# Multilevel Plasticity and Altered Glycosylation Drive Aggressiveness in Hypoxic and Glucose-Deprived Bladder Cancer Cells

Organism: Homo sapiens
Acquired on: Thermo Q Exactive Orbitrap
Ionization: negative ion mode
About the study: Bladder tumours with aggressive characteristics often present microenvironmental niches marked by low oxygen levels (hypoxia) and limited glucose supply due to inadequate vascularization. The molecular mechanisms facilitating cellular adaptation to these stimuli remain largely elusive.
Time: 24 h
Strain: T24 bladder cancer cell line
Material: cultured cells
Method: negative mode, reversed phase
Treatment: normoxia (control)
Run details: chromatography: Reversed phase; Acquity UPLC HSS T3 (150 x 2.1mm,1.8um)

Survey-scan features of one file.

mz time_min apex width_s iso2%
188.093 2.18 1.0e5 9 -
437.815 2.18 7.8e4 35 -
190.935 2.18 7.7e4 11 -
262.922 2.18 7.3e4 37 -
256.894 2.18 7.0e4 26 -
187.868 2.18 6.7e4 12 -
248.910 2.18 6.4e4 8 -
183.848 2.18 6.2e4 17 -
308.771 2.20 7.0e4 17 -
375.845 2.20 6.8e4 25 -
232.859 2.20 6.3e4 20 -
187.792 2.20 6.1e4 41 -
150.976 2.20 5.5e4 21 -
189.849 2.20 5.5e4 8 -
306.860 2.22 1.1e5 153 -
316.825 2.22 8.4e4 60 -
299.825 2.22 8.2e4 49 -
214.898 2.22 7.4e4 14 -
335.892 2.22 5.9e4 8 -
148.942 2.22 5.8e4 11 -
174.969 2.24 7.7e4 20 -
139.978 2.24 5.4e4 14 -
237.888 2.24 5.0e4 12 -
196.885 2.26 3.4e5 237 -
326.853 2.29 2.2e5 67 -
87.924 2.29 1.7e5 292 -
201.077 2.31 1.1e5 25 -
184.934 2.31 8.9e4 136 -
324.880 2.31 6.2e4 18 -
309.869 2.31 6.1e4 14 -
326.844 2.31 5.2e4 16 -
289.073 2.33 4.5e5 7 -
310.932 2.33 6.3e4 12 -
152.904 2.35 1.2e5 8 -
243.034 2.35 1.1e5 13 -
243.919 2.35 7.8e4 26 -
162.982 2.37 8.7e4 42 -
145.086 2.40 2.6e5 13 -
137.024 2.40 1.8e5 49 -
205.916 2.40 6.9e4 26 -
299.836 2.40 5.4e4 15 -
143.071 2.42 3.8e5 49 -
278.903 2.42 3.2e5 183 -
208.098 2.42 6.9e4 25 -
239.060 2.44 2.5e5 12 -
203.093 2.44 1.9e5 8 -
157.050 2.44 9.4e4 22 -
214.870 2.44 5.9e4 17 -
290.935 2.44 5.6e4 16 -
311.860 2.46 5.8e4 12 -
139.977 2.48 6.9e4 30 -
165.055 2.51 7.8e4 16 -
534.807 2.51 6.4e4 26 -
270.913 2.51 6.4e4 12 -
120.898 2.51 6.2e4 47 -
372.989 2.51 5.7e4 12 -
332.045 2.53 6.2e5 4 -
316.073 2.53 5.9e5 4 -
254.102 2.53 5.8e5 4 -
320.094 2.53 3.9e5 4 -
247.119 2.53 2.5e5 8 -
236.044 2.53 1.4e5 5 -
194.990 2.53 1.2e5 152 -
268.875 2.53 9.0e4 62 -
174.963 2.53 8.3e4 22 -
84.990 2.55 1.7e5 30 -
155.071 2.55 8.1e4 37 -
121.906 2.55 6.7e4 14 -
129.991 2.55 6.2e4 12 -
165.940 2.55 5.9e4 12 -
118.040 2.55 5.4e4 9 -
201.113 2.57 6.1e4 11 -
80.974 2.57 5.4e4 5 -
339.005 2.59 2.6e5 10 -
174.894 2.59 7.0e4 42 -
178.924 2.59 6.9e4 13 -
99.008 2.59 6.3e4 25 -
384.848 2.59 6.1e4 16 -
354.977 2.61 3.8e5 7 -
343.026 2.61 2.4e5 7 -
315.032 2.61 1.8e5 5 -
277.034 2.61 1.7e5 5 -
213.964 2.61 1.3e5 8 -
393.009 2.61 1.2e5 5 -
260.933 2.61 7.0e4 20 -
185.082 2.64 2.3e5 12 -
205.108 2.64 9.1e4 11 -
167.038 2.64 8.4e4 14 -
150.920 2.64 7.2e4 14 -
290.805 2.64 6.7e4 32 -
168.931 2.64 6.6e4 10 -
148.942 2.64 6.4e4 25 -
253.076 2.66 2.5e5 9 -
172.098 2.66 1.2e5 14 -
178.986 2.66 1.1e5 26 -
225.909 2.66 1.0e5 18 -
214.891 2.66 1.0e5 11 -
115.076 2.66 8.1e4 42 -
217.099 2.66 6.6e4 54 -
150.989 2.66 5.5e4 14 -
310.932 2.68 5.6e4 14 -
273.008 2.70 4.0e5 7 -
202.109 2.70 1.6e5 5 -
178.969 2.70 1.5e5 32 -
230.997 2.70 9.5e4 11 -
270.913 2.70 8.7e4 39 -
215.093 2.70 8.4e4 49 -
261.030 2.70 6.4e4 7 -
289.886 2.70 6.4e4 20 -
288.928 2.70 6.1e4 11 -
441.190 2.72 5.6e5 5 -
257.035 2.72 2.5e5 7 -
261.057 2.72 2.0e5 5 -
111.008 2.72 9.1e4 5 -
187.868 2.72 6.3e4 16 -
199.098 2.75 1.0e5 62 -
295.917 2.75 6.6e4 11 -
217.108 2.77 5.0e5 5 -
259.028 2.77 2.2e5 7 -
179.035 2.77 1.5e5 13 -
289.062 2.77 1.3e5 5 -
174.964 2.77 8.7e4 16 -
146.024 2.77 8.4e4 30 -
464.824 2.77 7.4e4 12 -
161.933 2.77 6.7e4 42 -
310.903 2.77 6.5e4 12 -
154.959 2.77 6.0e4 12 -
211.098 2.79 2.2e5 9 -
312.914 2.79 1.2e5 179 -
168.030 2.79 1.2e5 14 -
187.854 2.79 7.1e4 38 -
358.974 2.79 7.1e4 16 -
178.971 2.81 1.1e5 21 -
178.991 2.81 1.1e5 111 -
156.939 2.81 1.1e5 182 -
299.836 2.81 7.3e4 31 -
424.785 2.81 6.1e4 25 -
171.871 2.83 7.4e4 29 -
308.936 2.83 6.4e4 14 -
190.935 2.83 6.1e4 8 -
123.008 2.83 6.0e4 5 -
135.044 2.85 1.6e5 46 -
214.897 2.85 7.1e4 12 -
252.904 2.85 6.6e4 22 -
142.951 2.85 6.3e4 14 -
197.964 2.85 5.9e4 14 -
200.129 2.88 5.6e5 5 -
270.992 2.88 1.2e5 8 -
257.955 2.88 8.9e4 18 -
187.929 2.88 7.3e4 39 -
127.076 2.90 2.1e5 9 -
149.024 2.90 7.7e4 30 -
248.913 2.90 7.0e4 21 -
333.793 2.90 6.4e4 16 -
278.854 2.92 1.7e5 237 -
238.958 2.92 1.4e5 154 -
371.061 2.92 1.2e5 5 -
316.816 2.92 5.7e4 13 -
392.848 2.92 5.7e4 18 -
145.086 2.94 2.9e5 12 -
460.178 2.94 2.6e5 8 -
201.113 2.94 1.6e5 8 -
178.986 2.94 1.1e5 51 -
214.891 2.94 1.0e5 25 -
174.963 2.94 9.4e4 20 -
163.040 2.94 7.6e4 13 -
187.869 2.94 7.5e4 13 -
214.965 2.94 6.4e4 8 -
467.836 2.96 7.6e4 25 -
168.989 2.99 8.6e4 17 -
283.876 2.99 6.4e4 26 -
182.967 2.99 6.3e4 28 -
324.792 2.99 5.9e4 17 -
423.179 3.01 7.0e5 4 -
207.976 3.01 7.2e4 25 -
178.969 3.03 1.2e5 106 -
229.964 3.03 9.2e4 101 -
290.804 3.03 7.5e4 17 -
101.924 3.03 7.3e4 30 -
148.942 3.03 6.5e4 21 -
179.035 3.03 6.3e4 10 -
167.973 3.05 3.8e5 190 -
316.802 3.05 1.8e5 266 -
175.097 3.05 1.2e5 10 -
208.098 3.05 7.8e4 45 -
165.939 3.05 7.3e4 39 -
358.974 3.05 6.9e4 25 -
200.965 3.07 3.8e5 187 -
210.962 3.07 2.6e5 173 -
191.929 3.07 1.7e5 246 -
267.922 3.07 1.4e5 189 -
290.862 3.07 1.2e5 179 -
352.871 3.07 1.0e5 191 -
187.942 3.07 9.5e4 233 -
216.885 3.07 9.3e4 68 -
287.046 3.07 7.4e4 7 -
240.830 3.07 6.7e4 33 -
412.839 3.07 5.8e4 10 -
187.014 3.07 5.2e4 14 -
189.113 3.10 3.4e5 8 -
